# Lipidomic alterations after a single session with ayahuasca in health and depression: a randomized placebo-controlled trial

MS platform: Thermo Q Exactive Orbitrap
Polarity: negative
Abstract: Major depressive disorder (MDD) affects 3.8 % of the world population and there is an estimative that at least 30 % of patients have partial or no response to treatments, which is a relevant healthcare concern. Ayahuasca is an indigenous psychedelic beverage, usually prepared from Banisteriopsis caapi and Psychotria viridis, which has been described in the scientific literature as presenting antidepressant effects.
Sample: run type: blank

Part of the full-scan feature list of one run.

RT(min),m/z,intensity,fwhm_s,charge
9.56,377.0037,1.2e5,11,-
9.56,301.9806,1.2e5,4,-
9.56,155.1077,1.1e5,10,-
9.56,418.9675,8.4e4,9,-
9.57,495.3427,2.2e5,5,-
9.57,275.0262,1.3e5,10,-
9.57,459.2607,1.2e5,7,-
9.57,227.0924,8.6e4,6,-
9.57,748.3318,8.6e4,4,-
9.58,123.9020,1.9e5,12,-
9.58,127.0400,1.4e5,33,-
9.58,187.1339,1.2e5,7,-
9.59,243.1601,1.5e5,25,-
9.59,767.2858,1.2e5,17,-
9.59,684.5974,1.1e5,10,-
9.59,494.8988,1.1e5,10,-
9.60,853.5900,3.3e5,4,-
9.60,229.1444,1.5e5,11,-
9.60,453.3949,1.0e5,8,-
9.60,183.0047,9.4e4,4,-
9.60,171.0663,8.4e4,9,-
9.62,892.6064,1.5e5,16,-
9.62,225.1133,1.4e5,9,-
9.62,469.3118,1.3e5,10,-
9.62,403.1965,1.3e5,4,-
9.62,532.9816,1.2e5,6,-
9.62,201.0305,1.1e5,6,-
9.62,512.3283,9.2e4,8,-
9.62,253.1446,9.0e4,8,-
9.62,407.1866,8.0e4,5,-
9.63,162.0196,1.5e5,51,-
9.63,213.0154,1.3e5,6,-
9.63,343.1761,1.2e5,23,-
9.63,213.1135,1.2e5,7,-
9.63,221.9993,1.1e5,9,-
9.63,621.0020,9.0e4,7,-
9.63,503.2861,8.8e4,4,-
9.64,448.9968,1.3e5,23,-
9.64,204.0264,1.1e5,20,-
9.64,542.2986,1.1e5,6,-
9.64,333.1556,1.1e5,17,-
9.64,350.9475,1.0e5,4,-
9.64,347.1712,8.9e4,11,-
9.65,441.0179,2.1e5,23,-
9.65,241.1445,1.6e5,42,-
9.65,327.2541,1.1e5,12,-
9.65,364.8890,1.0e5,15,-
9.65,278.0008,9.0e4,7,-
9.65,178.1236,8.0e4,6,-
9.66,141.0226,2.9e5,33,-
9.66,471.2916,1.8e5,18,-
9.66,148.9701,1.2e5,34,-
9.66,270.2522,1.2e5,5,-
9.66,433.2074,1.0e5,4,-
9.66,309.0314,9.1e4,6,-
9.68,389.1818,1.5e5,17,-
9.68,276.9430,1.1e5,17,-
9.68,173.0453,1.0e5,6,-
9.68,141.0243,8.7e4,5,-
9.69,217.0891,1.8e5,32,-
9.69,378.9849,1.6e5,38,-
9.69,141.0617,1.4e5,25,-
9.69,405.2126,1.3e5,4,-
9.69,285.2072,1.2e5,9,-
9.69,231.0873,1.0e5,7,-
9.69,413.2188,8.2e4,6,-
9.71,252.9788,1.4e5,30,-
9.71,118.0411,1.4e5,6,-
9.71,173.0818,1.3e5,20,-
9.71,371.2077,1.2e5,12,-
9.71,219.9991,1.2e5,19,-
9.71,330.9472,8.6e4,9,-
9.71,353.9297,8.4e4,9,-
9.71,142.0120,8.3e4,7,-
9.72,341.1963,1.3e5,15,-
9.72,457.2444,1.2e5,7,-
9.72,145.0869,1.1e5,20,-
9.74,216.9888,1.5e5,6,-
9.74,361.1870,1.4e5,29,-
9.74,241.1808,1.3e5,29,-
9.74,459.2599,1.0e5,4,-
9.74,183.0047,1.0e5,13,-
9.74,568.9480,9.2e4,7,-
9.74,126.9871,8.6e4,5,-
9.75,331.1764,1.3e5,16,-
9.75,358.9460,1.1e5,4,-
9.75,393.1707,1.0e5,6,-
9.75,158.9889,9.8e4,17,-
9.76,122.0328,1.2e5,22,-
9.76,182.9885,1.0e5,12,-
9.76,453.3947,9.8e4,9,-
9.77,245.9968,1.5e5,19,-
9.77,187.1339,1.3e5,8,-
9.77,562.2884,1.2e5,20,-
9.77,526.3311,1.2e5,11,-
9.77,408.8696,1.1e5,19,-
9.77,149.0093,1.1e5,4,-
9.77,209.0671,1.1e5,8,-
9.77,399.2386,9.4e4,8,-
9.77,211.0976,8.5e4,9,-
